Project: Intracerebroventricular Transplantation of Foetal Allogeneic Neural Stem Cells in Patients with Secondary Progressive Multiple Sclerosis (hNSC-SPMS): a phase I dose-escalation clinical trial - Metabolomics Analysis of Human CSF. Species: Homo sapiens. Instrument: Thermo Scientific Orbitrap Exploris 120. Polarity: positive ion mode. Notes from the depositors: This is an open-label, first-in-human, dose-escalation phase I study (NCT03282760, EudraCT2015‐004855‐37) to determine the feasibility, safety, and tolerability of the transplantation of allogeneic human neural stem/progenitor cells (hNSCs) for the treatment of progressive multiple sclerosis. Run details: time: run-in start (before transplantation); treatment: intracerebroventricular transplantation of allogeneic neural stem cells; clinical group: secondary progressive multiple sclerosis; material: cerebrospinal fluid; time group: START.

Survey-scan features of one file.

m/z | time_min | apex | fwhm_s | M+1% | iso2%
187.0965 | 1.79 | 6.1e4 | 28 | - | -
83.0604 | 1.79 | 5.9e4 | 5 | - | -
365.1936 | 1.79 | 5.9e4 | 7 | - | -
169.0185 | 1.79 | 5.6e4 | 2 | - | -
158.0964 | 1.80 | 1.8e5 | 2 | - | -
344.2279 | 1.80 | 1.6e5 | 1 | - | -
349.1834 | 1.80 | 9.6e4 | 1 | - | -
555.1763 | 1.80 | 7.6e4 | 64 | - | -
327.2014 | 1.80 | 7.2e4 | 1 | - | -
200.9957 | 1.80 | 4.9e4 | 11 | - | -
183.0992 | 1.80 | 6.5e5 | 1 | - | -
150.1277 | 1.80 | 1.1e5 | 1 | - | -
110.0603 | 1.80 | 7.2e4 | 3 | - | -
169.0348 | 1.80 | 5.3e4 | 1 | - | -
201.1104 | 1.80 | 5.2e4 | 2 | - | -
158.1176 | 1.80 | 4.6e5 | 1 | - | -
143.1067 | 1.80 | 2.0e5 | 1 | - | -
818.8478 | 1.80 | 1.1e5 | 2 | - | -
180.0995 | 1.81 | 2.9e5 | 1 | - | -
225.1096 | 1.81 | 1.2e5 | 2 | - | -
169.9773 | 1.81 | 8.0e4 | 3 | - | -
116.5243 | 1.81 | 6.3e4 | 5 | - | -
112.5181 | 1.81 | 5.1e4 | 6 | - | -
955.1925 | 1.81 | 7.4e5 | 1 | - | -
891.7135 | 1.81 | 6.9e5 | 1 | - | -
955.2635 | 1.81 | 6.6e5 | 1 | 25 | -
955.0496 | 1.81 | 6.6e5 | 1 | - | -
835.7951 | 1.81 | 6.0e5 | 1 | - | -
891.5805 | 1.81 | 6.0e5 | 1 | - | -
955.3345 | 1.81 | 5.9e5 | 1 | - | -
835.9815 | 1.81 | 5.8e5 | 1 | - | -
163.0342 | 1.81 | 5.4e5 | 1 | - | -
955.4057 | 1.81 | 5.1e5 | 1 | - | -
891.7804 | 1.81 | 5.1e5 | 1 | - | -
836.0447 | 1.81 | 4.9e5 | 1 | - | -
954.1927 | 1.81 | 4.8e5 | 1 | - | -
890.3132 | 1.81 | 4.4e5 | 1 | 86 | -
953.9792 | 1.81 | 3.8e5 | 1 | - | -
836.1691 | 1.81 | 3.6e5 | 2 | - | -
954.3362 | 1.81 | 3.0e5 | 1 | - | -
955.5484 | 1.81 | 2.6e5 | 2 | - | -
255.1566 | 1.81 | 1.2e5 | 2 | - | -
259.0138 | 1.81 | 1.1e5 | 2 | - | -
290.0448 | 1.81 | 8.5e4 | 1 | - | -
153.1274 | 1.81 | 5.6e4 | 4 | - | -
240.9769 | 1.81 | 5.2e4 | 1 | - | -
835.7320 | 1.82 | 4.4e5 | 1 | - | -
954.1218 | 1.82 | 3.6e5 | 1 | - | -
786.7481 | 1.82 | 3.2e5 | 1 | - | -
160.0968 | 1.82 | 1.2e5 | 2 | - | -
227.1252 | 1.82 | 7.2e4 | 1 | - | -
265.1183 | 1.83 | 4.3e5 | 1 | - | -
892.6457 | 1.83 | 1.5e5 | 1 | - | -
84.0445 | 1.83 | 3.6e5 | 11 | - | -
737.7321 | 1.83 | 2.7e5 | 1 | - | -
459.2567 | 1.83 | 2.0e5 | 2 | - | -
128.0707 | 1.83 | 1.7e5 | 9 | - | -
737.8433 | 1.83 | 1.7e5 | 1 | - | -
797.1614 | 1.83 | 1.1e5 | 2 | - | -
155.0703 | 1.83 | 7.7e4 | 18 | - | -
185.1168 | 1.83 | 6.6e4 | 2 | - | -
829.8229 | 1.84 | 2.1e5 | 1 | - | -
829.6964 | 1.84 | 2.1e5 | 1 | - | -
253.1410 | 1.84 | 1.3e5 | 2 | - | -
189.1485 | 1.84 | 1.3e5 | 2 | - | -
829.5719 | 1.84 | 1.3e5 | 1 | - | -
117.9597 | 1.84 | 1.2e5 | 8 | - | -
797.0015 | 1.84 | 1.1e5 | 2 | - | -
215.1253 | 1.84 | 3.5e5 | 1 | - | -
211.1304 | 1.84 | 3.2e5 | 1 | - | -
192.9762 | 1.84 | 2.8e5 | 15 | - | -
112.5194 | 1.84 | 1.3e5 | 5 | - | -
239.1754 | 1.84 | 1.1e5 | 2 | - | -
259.1540 | 1.84 | 8.6e4 | 17 | - | -
171.1379 | 1.84 | 2.3e5 | 2 | - | -
115.0755 | 1.84 | 1.8e5 | 1 | - | -
170.1175 | 1.84 | 1.5e5 | 1 | - | -
101.0599 | 1.84 | 1.3e5 | 2 | - | -
243.1955 | 1.84 | 6.6e4 | 2 | - | -
329.1596 | 1.85 | 7.7e5 | 85 | - | -
139.0754 | 1.85 | 6.3e5 | 1 | - | -
385.2199 | 1.85 | 4.0e5 | 1 | - | -
363.2379 | 1.85 | 3.7e5 | 1 | - | -
269.1722 | 1.85 | 2.8e5 | 1 | - | -
169.0852 | 1.85 | 1.3e5 | 4 | - | -
157.9885 | 1.85 | 8.1e4 | 5 | - | -
234.1319 | 1.85 | 7.7e4 | 5 | - | -
147.0309 | 1.85 | 6.9e4 | 5 | - | -
169.9602 | 1.85 | 6.7e4 | 3 | - | -
411.0940 | 1.85 | 5.7e4 | 6 | - | -
213.1418 | 1.85 | 6.4e5 | 2 | - | -
113.0963 | 1.85 | 1.4e5 | 1 | - | -
283.1880 | 1.85 | 1.0e5 | 3 | - | -
187.0965 | 1.85 | 9.8e4 | 5 | - | -
173.0807 | 1.85 | 6.1e4 | 8 | - | -
146.0600 | 1.86 | 6.2e5 | 1 | - | -
190.9793 | 1.86 | 4.9e5 | 32 | - | -
209.1285 | 1.86 | 1.6e5 | 2 | - | -
102.0916 | 1.86 | 1.3e5 | 2 | - | -
108.0152 | 1.86 | 1.3e5 | 7 | - | -
141.0911 | 1.86 | 1.2e5 | 3 | - | -
178.9907 | 1.86 | 9.7e4 | 18 | - | -
172.9774 | 1.86 | 9.0e4 | 5 | - | -
279.2319 | 1.86 | 8.2e4 | 10 | - | -
327.2530 | 1.86 | 7.1e4 | 18 | - | -
130.0500 | 1.86 | 6.9e4 | 11 | - | -
115.0391 | 1.86 | 6.4e4 | 6 | - | -
93.5040 | 1.86 | 2.8e5 | 7 | - | -
94.0452 | 1.86 | 2.4e5 | 11 | - | -
194.9750 | 1.86 | 1.9e5 | 15 | - | -
169.0859 | 1.86 | 9.8e4 | 5 | - | -
185.0806 | 1.86 | 8.0e4 | 12 | - | -
157.0858 | 1.86 | 5.8e4 | 7 | - | -
102.0341 | 1.87 | 3.9e5 | 9 | - | -
102.5094 | 1.87 | 3.4e5 | 9 | - | -
112.5197 | 1.87 | 1.7e5 | 4 | - | -
862.4758 | 1.87 | 1.4e5 | 2 | - | -
90.5071 | 1.87 | 5.2e5 | 21 | - | -
301.1159 | 1.87 | 2.8e5 | 1 | - | -
195.9934 | 1.87 | 2.3e5 | 16 | - | -
257.1681 | 1.87 | 1.7e5 | 2 | - | -
959.4950 | 1.87 | 1.3e5 | 2 | - | -
273.0969 | 1.87 | 1.3e5 | 84 | - | -
110.0602 | 1.87 | 1.2e5 | 1 | - | -
116.5243 | 1.87 | 7.0e4 | 10 | - | -
188.0004 | 1.87 | 6.4e4 | 6 | - | -
88.5092 | 1.88 | 6.1e5 | 64 | - | -
110.5205 | 1.88 | 4.5e5 | 12 | - | -
170.0964 | 1.88 | 2.0e5 | 86 | - | -
764.2019 | 1.88 | 1.4e5 | 1 | - | -
520.1390 | 1.88 | 1.4e5 | 18 | - | -
862.8522 | 1.88 | 1.3e5 | 3 | - | -
169.1223 | 1.88 | 9.0e4 | 3 | - | -
149.1172 | 1.88 | 5.8e5 | 2 | - | -
156.9906 | 1.88 | 3.2e5 | 7 | - | -
485.1128 | 1.88 | 2.1e5 | 14 | - | -
766.9810 | 1.88 | 1.3e5 | 3 | - | -
321.1308 | 1.88 | 1.1e5 | 1 | - | -
959.4391 | 1.88 | 1.1e5 | 2 | - | -
95.5018 | 1.88 | 1.1e5 | 6 | - | -
184.4854 | 1.88 | 8.9e4 | 9 | - | -
441.2460 | 1.89 | 2.9e5 | 1 | - | -
115.0157 | 1.89 | 2.1e5 | 7 | - | -
863.1042 | 1.89 | 9.8e4 | 4 | - | -
862.7262 | 1.89 | 9.2e4 | 2 | - | -
197.1284 | 1.89 | 8.4e4 | 2 | - | -
209.1147 | 1.89 | 7.7e4 | 4 | - | -
133.9747 | 1.89 | 6.9e4 | 5 | - | -
217.0343 | 1.89 | 6.8e4 | 14 | - | -
582.2076 | 1.89 | 6.5e4 | 4 | - | -
185.1535 | 1.89 | 5.0e4 | 1 | - | -
131.9743 | 1.89 | 7.2e5 | 10 | - | -
194.1151 | 1.89 | 5.9e5 | 1 | - | -
172.1332 | 1.89 | 2.7e5 | 1 | - | -
113.0169 | 1.89 | 2.3e5 | 14 | - | -
111.9685 | 1.89 | 2.1e5 | 11 | - | -
158.9861 | 1.89 | 1.3e5 | 9 | - | -
104.5072 | 1.89 | 1.3e5 | 7 | - | -
112.9670 | 1.89 | 1.1e5 | 11 | - | -
109.5243 | 1.89 | 1.1e5 | 8 | - | -
167.9985 | 1.89 | 9.9e4 | 11 | - | -
121.9580 | 1.89 | 7.6e4 | 7 | - | -
241.1799 | 1.89 | 6.8e4 | 4 | - | -
763.9786 | 1.89 | 6.4e4 | 2 | - | -
766.7565 | 1.89 | 6.1e4 | 2 | - | -
173.0301 | 1.89 | 5.4e4 | 4 | - | -
215.1253 | 1.89 | 5.1e5 | 1 | - | -
103.5078 | 1.89 | 1.8e5 | 9 | - | -
862.9779 | 1.89 | 1.3e5 | 3 | - | -
172.0055 | 1.89 | 1.1e5 | 10 | - | -
217.1798 | 1.89 | 8.6e4 | 2 | - | -
265.1046 | 1.89 | 8.0e4 | 4 | - | -
143.1067 | 1.89 | 6.3e4 | 5 | - | -
595.1556 | 1.89 | 5.6e4 | 15 | - | -
113.0599 | 1.89 | 5.5e4 | 2 | - | -
116.1071 | 1.89 | 5.3e4 | 2 | - | -
153.0910 | 1.89 | 5.1e4 | 6 | - | -
213.1121 | 1.89 | 4.7e4 | 1 | - | -
487.1104 | 1.89 | 4.7e4 | 2 | - | -
223.1805 | 1.89 | 4.6e4 | 1 | - | -
667.1770 | 1.90 | 1.2e5 | 84 | - | -
862.6014 | 1.90 | 1.2e5 | 4 | - | -
119.0295 | 1.90 | 1.0e5 | 6 | - | -
281.1722 | 1.90 | 1.0e5 | 4 | - | -
90.0054 | 1.90 | 9.6e4 | 12 | - | -
136.0619 | 1.90 | 9.3e4 | 9 | - | -
769.5342 | 1.90 | 8.4e4 | 2 | - | -
185.0808 | 1.90 | 6.1e4 | 10 | - | -
480.1574 | 1.90 | 5.2e4 | 13 | - | -
273.1673 | 1.90 | 4.1e5 | 1 | - | -
109.1014 | 1.90 | 1.4e5 | 2 | - | -
223.1693 | 1.90 | 1.4e5 | 1 | - | -
201.1850 | 1.90 | 1.3e5 | 1 | - | -
116.0151 | 1.90 | 1.2e5 | 7 | - | -
521.1357 | 1.90 | 1.1e5 | 10 | - | -
119.5231 | 1.90 | 1.1e5 | 7 | - | -
251.1854 | 1.90 | 9.5e4 | 1 | - | -
859.3496 | 1.90 | 8.6e4 | 2 | - | -
146.0810 | 1.90 | 7.4e4 | 10 | - | -
328.9154 | 1.90 | 7.1e4 | 3 | - | -
427.2206 | 1.90 | 6.8e4 | 16 | - | -
227.1278 | 1.90 | 6.7e4 | 7 | - | -
98.0162 | 1.90 | 6.5e4 | 5 | - | -
187.1263 | 1.90 | 6.1e4 | 16 | - | -
173.9817 | 1.90 | 6.0e4 | 7 | - | -
145.0352 | 1.90 | 5.0e4 | 2 | - | -
225.0605 | 1.90 | 4.9e4 | 5 | - | -
98.0138 | 1.91 | 4.2e5 | 65 | - | -
111.5220 | 1.91 | 3.5e5 | 13 | - | -
137.1326 | 1.91 | 2.6e5 | 1 | - | -
213.1597 | 1.91 | 2.1e5 | 1 | - | -
537.1498 | 1.91 | 6.8e4 | 16 | - | -
153.9933 | 1.91 | 6.7e4 | 11 | - | -
449.2941 | 1.91 | 4.7e4 | 2 | - | -
554.1762 | 1.91 | 3.3e5 | 17 | - | -
111.5193 | 1.91 | 3.2e5 | 12 | - | -
175.0341 | 1.91 | 2.8e5 | 3 | - | -
110.5188 | 1.91 | 2.7e5 | 11 | - | -
267.0427 | 1.91 | 1.5e5 | 3 | - | -
445.2773 | 1.91 | 1.1e5 | 2 | - | -
556.1729 | 1.91 | 9.4e4 | 13 | - | -
114.9672 | 1.91 | 8.9e4 | 9 | - | -
157.0132 | 1.91 | 7.2e4 | 8 | - | -
181.1223 | 1.91 | 4.7e4 | 8 | - | -
223.0941 | 1.91 | 4.4e4 | 1 | - | -
180.1019 | 1.91 | 4.3e4 | 3 | - | -
519.1391 | 1.92 | 3.4e5 | 88 | - | -
441.2461 | 1.92 | 2.7e5 | 2 | - | -
94.5024 | 1.92 | 1.3e5 | 7 | - | -
561.1281 | 1.92 | 1.1e5 | 15 | - | -
285.2040 | 1.92 | 6.7e4 | 3 | - | -
135.1168 | 1.92 | 6.5e4 | 1 | - | -
95.0857 | 1.92 | 5.2e4 | 1 | - | -
338.3418 | 1.92 | 4.9e4 | 19 | - | -
309.1675 | 1.92 | 4.5e4 | 2 | - | -
152.9949 | 1.92 | 2.3e5 | 12 | - | -
269.1376 | 1.92 | 1.9e5 | 4 | - | -
115.0753 | 1.92 | 8.2e4 | 2 | - | -
309.2059 | 1.92 | 5.9e4 | 2 | - | -
339.1418 | 1.92 | 4.8e4 | 2 | - | -
248.1476 | 1.92 | 4.6e4 | 1 | - | -
209.1168 | 1.92 | 4.2e4 | 4 | - | -
367.2092 | 1.93 | 1.9e5 | 2 | - | -
194.0300 | 1.93 | 1.5e5 | 1 | - | -
171.9847 | 1.93 | 1.3e5 | 8 | - | -
197.0000 | 1.93 | 9.7e4 | 1 | - | -
291.1954 | 1.93 | 9.5e4 | 2 | - | -
175.0899 | 1.93 | 7.3e4 | 14 | - | -
224.9885 | 1.93 | 6.5e4 | 8 | - | -
151.0754 | 1.93 | 5.3e4 | 6 | - | -
656.2268 | 1.93 | 5.0e4 | 2 | - | -
267.1566 | 1.93 | 3.6e5 | 2 | - | -
153.0546 | 1.93 | 3.1e5 | 1 | - | -
337.9995 | 1.93 | 2.2e5 | 1 | - | -
225.0430 | 1.93 | 1.2e5 | 1 | - | -
127.1119 | 1.93 | 1.1e5 | 6 | - | -
287.0174 | 1.93 | 9.6e4 | 2 | - | -
145.1223 | 1.93 | 8.1e4 | 4 | - | -
128.1071 | 1.93 | 5.9e4 | 5 | - | -
125.0962 | 1.93 | 4.9e4 | 4 | - | -
345.2272 | 1.93 | 3.7e5 | 1 | - | -
361.2222 | 1.93 | 3.5e5 | 84 | 23 | -
227.1642 | 1.93 | 9.9e4 | 3 | - | -
196.0168 | 1.93 | 6.8e4 | 10 | - | -
151.1118 | 1.93 | 6.4e4 | 2 | - | -
209.0129 | 1.93 | 6.1e4 | 10 | - | -
209.1536 | 1.93 | 5.4e4 | 5 | - | -
213.1121 | 1.93 | 5.2e4 | 1 | - | -
187.1329 | 1.93 | 4.5e4 | 2 | - | -
180.9898 | 1.94 | 4.7e5 | 1 | - | -
633.1506 | 1.94 | 4.4e5 | 13 | - | -
223.9884 | 1.94 | 4.2e5 | 22 | - | -
302.0200 | 1.94 | 3.1e5 | 1 | - | -
199.1692 | 1.94 | 2.5e5 | 1 | - | -
186.9810 | 1.94 | 2.4e5 | 2 | - | -
89.0084 | 1.94 | 2.3e5 | 19 | - | -
139.9633 | 1.94 | 2.2e5 | 1 | - | -
139.9880 | 1.94 | 2.2e5 | 12 | - | -
383.2177 | 1.94 | 2.0e5 | 1 | - | -
155.9935 | 1.94 | 1.9e5 | 12 | - | -
239.1615 | 1.94 | 1.8e5 | 2 | - | -
112.5197 | 1.94 | 1.8e5 | 4 | - | -
283.0304 | 1.94 | 1.8e5 | 2 | - | -
181.9882 | 1.94 | 1.6e5 | 2 | - | -
138.9954 | 1.94 | 1.5e5 | 1 | - | -
207.0175 | 1.94 | 1.4e5 | 11 | - | -
201.9909 | 1.94 | 1.4e5 | 2 | - | -
135.0030 | 1.94 | 1.3e5 | 1 | - | -
287.8888 | 1.94 | 1.1e5 | 8 | - | -
341.0336 | 1.94 | 1.1e5 | 2 | - | -
200.0004 | 1.94 | 1.0e5 | 3 | - | -
200.9957 | 1.94 | 1.0e5 | 7 | - | -
140.9958 | 1.94 | 8.4e4 | 2 | - | -
140.9618 | 1.94 | 8.3e4 | 4 | - | -
185.9834 | 1.94 | 7.1e4 | 5 | - | -
174.9567 | 1.94 | 6.6e4 | 4 | - | -
340.2847 | 1.94 | 6.3e4 | 14 | - | -
142.9595 | 1.94 | 6.3e4 | 3 | - | -
213.9829 | 1.94 | 6.2e4 | 6 | - | -
224.0117 | 1.94 | 6.2e4 | 2 | - | -
219.0103 | 1.94 | 4.7e4 | 2 | - | -
798.1634 | 1.94 | 4.4e4 | 1 | - | -
177.0397 | 1.94 | 7.0e5 | 1 | - | -
168.0550 | 1.94 | 6.8e5 | 1 | - | -
109.5218 | 1.94 | 5.6e5 | 12 | - | -
150.0445 | 1.94 | 5.5e5 | 1 | - | -
169.0347 | 1.94 | 4.4e5 | 1 | - | -
166.1121 | 1.94 | 3.6e5 | 1 | - | -
191.0710 | 1.94 | 3.3e5 | 1 | - | -
131.5336 | 1.94 | 3.3e5 | 13 | - | -
192.0507 | 1.94 | 2.1e5 | 1 | - | -
151.0241 | 1.94 | 1.9e5 | 1 | - | -
207.0867 | 1.94 | 1.9e5 | 1 | - | -
635.1476 | 1.94 | 1.7e5 | 10 | 36 | -
132.5313 | 1.94 | 1.7e5 | 11 | - | -
279.1202 | 1.94 | 1.5e5 | 3 | - | -
174.0401 | 1.94 | 1.4e5 | 1 | - | -
195.0869 | 1.94 | 1.0e5 | 1 | - | -
208.1307 | 1.94 | 8.5e4 | 1 | - | -
207.5022 | 1.94 | 7.9e4 | 2 | - | -
186.1487 | 1.94 | 7.1e4 | 1 | - | -
197.1172 | 1.94 | 4.4e4 | 8 | - | -
709.1682 | 1.94 | 4.2e4 | 4 | - | -
331.2094 | 1.95 | 1.5e5 | 1 | - | -
184.0015 | 1.95 | 4.5e4 | 4 | - | -
123.9645 | 1.95 | 5.1e5 | 18 | - | -
156.9906 | 1.95 | 2.2e5 | 5 | - | -
371.2405 | 1.95 | 1.8e5 | 1 | - | -
349.2585 | 1.95 | 1.6e5 | 2 | - | -
330.1629 | 1.95 | 1.4e5 | 86 | - | -
555.1763 | 1.95 | 1.4e5 | 11 | - | -
269.1386 | 1.95 | 1.1e5 | 6 | - | -
703.2146 | 1.95 | 9.0e4 | 9 | - | -
207.0991 | 1.95 | 7.4e4 | 3 | - | -
281.1359 | 1.95 | 6.0e4 | 4 | - | -
165.0910 | 1.95 | 4.8e4 | 4 | - | -
107.0705 | 1.96 | 2.3e5 | 2 | - | -
89.0598 | 1.96 | 8.5e4 | 1 | - | -
227.1755 | 1.96 | 7.6e4 | 1 | - | -
243.1955 | 1.96 | 6.5e4 | 7 | - | -
192.1746 | 1.96 | 5.9e4 | 4 | - | -
293.1360 | 1.96 | 5.7e4 | 3 | - | -
610.1844 | 1.96 | 4.8e4 | 3 | - | -
441.1888 | 1.96 | 4.6e4 | 3 | - | -
177.1274 | 1.96 | 5.8e5 | 1 | - | -
628.1952 | 1.96 | 4.3e5 | 15 | 55 | 39
230.1751 | 1.96 | 9.0e4 | 2 | - | -
202.0161 | 1.96 | 8.1e4 | 1 | - | -
247.2267 | 1.96 | 7.2e4 | 1 | - | -
215.1278 | 1.96 | 6.2e4 | 2 | - | -
520.3403 | 1.96 | 4.4e4 | 2 | - | -
367.2092 | 1.97 | 3.8e5 | 1 | - | -
207.1590 | 1.97 | 3.2e5 | 1 | - | -
327.2167 | 1.97 | 2.7e5 | 1 | - | -
594.1585 | 1.97 | 9.2e4 | 13 | - | -
267.1202 | 1.97 | 7.5e4 | 2 | - | -
369.3516 | 1.97 | 6.6e4 | 14 | - | -
704.2123 | 1.97 | 5.4e4 | 12 | - | -
303.0584 | 1.97 | 4.5e4 | 3 | - | -
426.2181 | 1.97 | 4.5e5 | 24 | - | -
251.1617 | 1.97 | 3.2e5 | 1 | - | -
283.1516 | 1.97 | 8.3e4 | 1 | - | -
211.1692 | 1.97 | 6.9e4 | 2 | - | -
279.1567 | 1.97 | 6.0e4 | 4 | - | -
90.5070 | 1.98 | 3.1e5 | 5 | - | -
119.0138 | 1.98 | 2.3e5 | 15 | - | -
131.0888 | 1.98 | 1.0e5 | 1 | - | -
223.1305 | 1.98 | 9.1e4 | 2 | - | -
118.0864 | 1.98 | 6.3e5 | 14 | - | -
115.0731 | 1.98 | 6.0e5 | 1 | - | -
233.0784 | 1.98 | 3.4e5 | 1 | - | -
73.0468 | 1.98 | 2.7e5 | 1 | - | -
91.0575 | 1.98 | 2.4e5 | 1 | - | -
179.0637 | 1.98 | 1.6e5 | 1 | - | -
408.7590 | 1.98 | 1.4e5 | 7 | - | -
741.1959 | 1.98 | 9.4e4 | 19 | - | -
249.1097 | 1.98 | 7.3e4 | 1 | - | -
111.0806 | 1.98 | 7.1e4 | 3 | - | -
186.0760 | 1.98 | 5.0e4 | 4 | - | -
158.1539 | 1.98 | 4.7e4 | 5 | - | -
305.1359 | 1.98 | 4.5e4 | 4 | - | -
130.0864 | 1.98 | 4.5e4 | 5 | - | -
183.0780 | 1.98 | 6.2e5 | 1 | - | -
130.5334 | 1.98 | 4.4e5 | 13 | - | -
103.9555 | 1.98 | 3.4e5 | 18 | - | -
153.1274 | 1.98 | 1.0e5 | 2 | - | -
268.0631 | 1.98 | 9.3e4 | 1 | - | -
365.1935 | 1.98 | 8.1e4 | 7 | - | -
217.0811 | 1.98 | 7.0e4 | 1 | - | -
294.8656 | 1.98 | 5.8e4 | 7 | - | -
213.1849 | 1.98 | 5.4e4 | 3 | - | -
117.5302 | 1.98 | 5.0e4 | 3 | - | -
251.2006 | 1.98 | 5.0e4 | 17 | - | -
381.1887 | 1.98 | 4.9e4 | 3 | - | -
230.2478 | 1.99 | 3.2e5 | 1 | - | -
139.0754 | 1.99 | 1.8e5 | 1 | - | -
129.1275 | 1.99 | 9.3e4 | 1 | - | -
406.2742 | 1.99 | 4.3e4 | 2 | - | -
130.5217 | 1.99 | 2.1e5 | 14 | - | -
205.0171 | 1.99 | 1.5e5 | 11 | - | -
